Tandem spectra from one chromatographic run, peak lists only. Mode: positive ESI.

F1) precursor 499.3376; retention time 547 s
strong (>30%): 499.340
medium (5-30%): 95.086 105.067 149.981 157.095 332.282 341.296 403.242 497.266 497.395 497.429
weak (<5%): 163.068 186.230 287.074 379.280 439.420 479.367 496.369

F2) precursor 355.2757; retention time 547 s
strong (>30%): 233.075 290.223 353.191

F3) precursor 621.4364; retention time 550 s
strong (>30%): 313.281 618.460 619.424
medium (5-30%): 97.101 119.038 133.103 199.175 211.096 249.225 256.227 278.227 349.979 365.284 373.285 495.214 567.433 618.536 619.534

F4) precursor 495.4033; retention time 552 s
strong (>30%): 495.397
medium (5-30%): 183.208 207.092 239.024 239.145 239.203 243.164 267.154 269.193 294.242 318.802 365.765 383.298 453.779 477.347 493.410
weak (<5%): 324.221 488.814

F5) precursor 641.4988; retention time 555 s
strong (>30%): 641.493
weak (<5%): 197.126 209.105 245.137 255.237 285.243 287.072 295.235 300.291 309.279 395.358 441.315 452.845 470.349 607.473 638.500 638.563 639.521

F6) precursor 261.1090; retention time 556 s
strong (>30%): 261.111
medium (5-30%): 243.132

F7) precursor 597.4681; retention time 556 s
strong (>30%): 597.472
medium (5-30%): 113.131 163.120 183.206 200.131 204.978 230.196 278.254 310.257 327.168 327.215 411.364 425.312 437.174 578.514 595.401 595.453 595.495

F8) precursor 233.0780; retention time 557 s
strong (>30%): 93.066 193.080

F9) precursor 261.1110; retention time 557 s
strong (>30%): 261.115
medium (5-30%): 207.134
weak (<5%): 223.187

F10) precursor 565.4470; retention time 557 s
strong (>30%): 112.077 115.079 117.081 119.095 121.097 159.117 165.124 175.137 212.219 254.222 279.239 284.209 291.189 311.227 333.304 337.106 562.463 563.459

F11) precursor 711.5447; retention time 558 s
strong (>30%): 115.071 117.080 117.094 159.136 175.134 197.056 206.135 233.175 235.180 365.126 366.125 447.296 708.507 708.600 709.466 709.504 709.563 709.611

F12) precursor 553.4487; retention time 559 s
strong (>30%): 553.446
medium (5-30%): 177.122 243.189 257.218 456.401
weak (<5%): 103.053 136.122 161.116 212.164 242.194 244.243 261.196 271.248 291.271 309.284 405.334 507.043 512.332

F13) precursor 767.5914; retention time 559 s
strong (>30%): 765.543 765.597 767.593
medium (5-30%): 99.081 137.112 141.094 175.140 235.189 255.229 273.235 281.190 283.249 291.225 355.234 360.286 368.236 369.217 485.283

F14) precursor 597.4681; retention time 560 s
strong (>30%): 597.464
weak (<5%): 197.137 202.167 227.201 235.165 239.145 281.180 283.279 307.263 310.270 414.379 425.272 429.328 578.600 581.473 595.402 595.462 595.490

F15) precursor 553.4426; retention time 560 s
strong (>30%): 553.442
medium (5-30%): 189.172 299.260
weak (<5%): 135.080 145.095 161.129 165.126 171.124 172.127 177.126 263.268 323.261 325.174 381.264 410.210 472.446 533.413 551.356

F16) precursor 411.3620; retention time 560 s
strong (>30%): 161.100 212.126 255.161 366.351 391.323 391.355 409.337
medium (5-30%): 109.069 111.122 137.039 147.081 173.133 183.099 225.159 269.190 295.229 386.135 409.423

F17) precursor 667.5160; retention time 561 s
strong (>30%): 667.509
medium (5-30%): 665.528
weak (<5%): 197.065 223.045 243.140 267.228 292.176 318.212 325.195 326.186 365.104 365.144 441.322 513.331 523.372 664.543 664.620 665.448

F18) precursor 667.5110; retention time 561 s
strong (>30%): 667.511
medium (5-30%): 513.315 665.527
weak (<5%): 91.049 239.135 284.161 289.140 295.212 325.199 343.246 365.113 367.321 425.283 511.360 551.384 609.491 655.881 664.459

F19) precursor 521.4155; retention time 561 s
strong (>30%): 521.415
medium (5-30%): 110.094 171.088 193.103 282.280 503.420
weak (<5%): 166.100 282.700 443.976 506.438 509.009 519.437

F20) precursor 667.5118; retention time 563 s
strong (>30%): 665.500 667.519
medium (5-30%): 129.092 228.095 229.200 325.121 333.182 365.147 385.271 396.313 457.279 513.338 520.258 653.592 664.471 665.394 665.460 665.538

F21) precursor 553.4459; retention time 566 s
strong (>30%): 553.450
medium (5-30%): 97.095 123.113 141.087 149.099 164.115 167.093 175.076 175.150 191.111 192.113 195.111 279.233 282.279 297.244 299.252 337.092 489.793

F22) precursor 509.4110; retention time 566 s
strong (>30%): 509.415
medium (5-30%): 85.097 131.087 237.184 253.185 271.117 278.219 303.312 309.133 449.432 484.820 492.298 506.385 507.466

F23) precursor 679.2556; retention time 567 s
strong (>30%): 337.101 365.135
medium (5-30%): 135.122 233.119 338.092 366.144 367.151 677.534
weak (<5%): 83.081 127.073 145.105 189.158 227.213 284.277 336.038 366.035 398.294 675.513

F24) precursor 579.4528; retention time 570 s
strong (>30%): 579.455
medium (5-30%): 245.225 263.233 281.230 281.251 299.245 576.424 576.465 577.438
weak (<5%): 99.078 109.103 111.116 177.129 267.163 300.259 320.233 411.373 563.524

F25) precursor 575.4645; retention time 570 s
strong (>30%): 575.465
medium (5-30%): 165.139 193.156 223.159 243.190 243.218 253.192 266.242 307.188 319.231 332.286 337.097 365.132 385.295 557.457 573.374 573.420 573.461

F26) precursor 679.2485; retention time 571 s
strong (>30%): 337.097 365.133 366.139
medium (5-30%): 85.087 241.175 283.240 283.266 338.100 365.042 383.312 676.601 677.443 677.526
weak (<5%): 256.132 269.093 281.234 383.358 677.409

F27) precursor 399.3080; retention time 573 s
strong (>30%): 399.312
medium (5-30%): 115.079 191.165 289.265 316.244 326.987 338.046 381.343 397.292 397.325
weak (<5%): 161.929 341.719

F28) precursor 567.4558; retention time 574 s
strong (>30%): 567.452
medium (5-30%): 491.374 565.478
weak (<5%): 149.130 183.115 205.119 212.116 221.162 241.224 277.220 284.257 297.248 298.239 325.211 327.341 432.389 565.326 565.526

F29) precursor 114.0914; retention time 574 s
strong (>30%): 114.092
medium (5-30%): 114.051

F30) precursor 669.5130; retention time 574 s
strong (>30%): 669.514
medium (5-30%): 666.485 667.538
weak (<5%): 196.153 215.180 235.171 296.186 297.228 329.157 365.086 401.231 413.269 419.283 453.312 504.377 608.398 635.471 653.560

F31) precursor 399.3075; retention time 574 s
strong (>30%): 399.309
medium (5-30%): 97.063 119.093 139.150 148.058 151.154 157.140 199.010 203.105 249.221 273.213 295.242 297.009 297.197 302.208 307.231 397.213 397.311

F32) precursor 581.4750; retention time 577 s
strong (>30%): 97.101 98.088 119.081 149.126 167.142 171.089 223.151 254.265 281.240 299.246 327.242 391.268 395.360 411.369 413.375 546.829 579.398 579.471

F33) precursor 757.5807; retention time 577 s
strong (>30%): 757.576
medium (5-30%): 83.056 255.227 262.251 311.179 321.189 323.259 366.365 411.350 411.377 473.261 513.736 575.549 753.592 754.612 755.351 755.548 755.596

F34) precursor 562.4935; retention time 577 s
strong (>30%): 227.197 228.205 255.210 255.232 256.230 562.498
medium (5-30%): 195.122 199.140 199.167 209.096 222.142 241.205 242.219 255.164 269.217 292.245 311.223 559.466

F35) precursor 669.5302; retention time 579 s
strong (>30%): 669.529
medium (5-30%): 667.513 667.565
weak (<5%): 167.096 242.222 259.207 347.221 356.342 373.078 383.388 411.310 503.044 570.817 585.481 602.550 635.535 650.241 666.558

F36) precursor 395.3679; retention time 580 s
strong (>30%): 395.367
medium (5-30%): 80.949 131.093 133.101 159.118 165.124 176.109 183.212 241.207 257.232 271.245 289.295 297.105 337.068 337.108 338.116 393.265 393.355

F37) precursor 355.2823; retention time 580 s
strong (>30%): 355.284
medium (5-30%): 152.151 201.049 335.283
weak (<5%): 269.876

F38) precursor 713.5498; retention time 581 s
strong (>30%): 679.533 711.580 713.550
medium (5-30%): 243.160 249.113 255.225 281.252 302.209 358.200 402.244 407.371 411.332 612.386 709.607 710.540 711.348 711.429 711.508

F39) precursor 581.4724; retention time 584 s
strong (>30%): 562.518 581.476
medium (5-30%): 101.054 235.245 250.254 262.255 263.263 280.235 280.259 281.248 316.259 532.436 544.489 562.480 563.518 579.141 579.438 579.477

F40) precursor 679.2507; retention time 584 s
strong (>30%): 365.134
medium (5-30%): 283.271 337.069 337.105 338.102 365.061 366.143 677.491
weak (<5%): 125.059 233.194 268.125 269.259 281.218 338.060 339.107 351.259 365.191 677.599

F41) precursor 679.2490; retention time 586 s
strong (>30%): 337.101 365.136
medium (5-30%): 338.113 365.083 366.132 677.515
weak (<5%): 95.051 211.210 227.234 273.217 283.258 317.212 423.357 453.309 477.025 675.531 676.427 676.610

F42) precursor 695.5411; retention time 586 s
strong (>30%): 695.544
medium (5-30%): 441.311 692.554 693.535
weak (<5%): 195.100 198.117 201.087 209.117 259.174 263.233 267.165 352.232 428.312 525.388 541.349 635.486 664.241 693.488

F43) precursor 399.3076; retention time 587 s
strong (>30%): 399.310
medium (5-30%): 175.148 191.071 196.115 337.093 351.195 397.157 397.303

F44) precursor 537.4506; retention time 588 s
strong (>30%): 537.449
medium (5-30%): 201.196 227.184 363.799 489.813 535.453
weak (<5%): 269.872 281.122 282.058 284.228 286.212 298.848 323.297 343.793 397.395 471.773 491.832 520.493

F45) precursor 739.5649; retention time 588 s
strong (>30%): 739.570
medium (5-30%): 135.096 158.109 183.096 233.074 255.129 287.228 365.146 411.206 412.353 427.300 483.330 505.409 569.342 671.484 680.430 722.625 737.580

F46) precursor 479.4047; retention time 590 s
strong (>30%): 235.095 397.393 427.329 463.414
medium (5-30%): 391.325

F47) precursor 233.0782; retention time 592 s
strong (>30%): 233.080
weak (<5%): 127.035

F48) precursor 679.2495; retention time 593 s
strong (>30%): 337.104 365.133
medium (5-30%): 338.105 366.139
weak (<5%): 241.215 269.252 339.109 677.533

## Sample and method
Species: Homo sapiens
Acquired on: maXis
Study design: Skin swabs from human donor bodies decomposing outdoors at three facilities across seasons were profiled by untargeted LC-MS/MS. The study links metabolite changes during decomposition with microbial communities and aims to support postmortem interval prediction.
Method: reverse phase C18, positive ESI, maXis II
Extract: 80% methanol
Clinical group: deceased
Material: skin swab
Treatment: decomposition of donor body outdoors
Data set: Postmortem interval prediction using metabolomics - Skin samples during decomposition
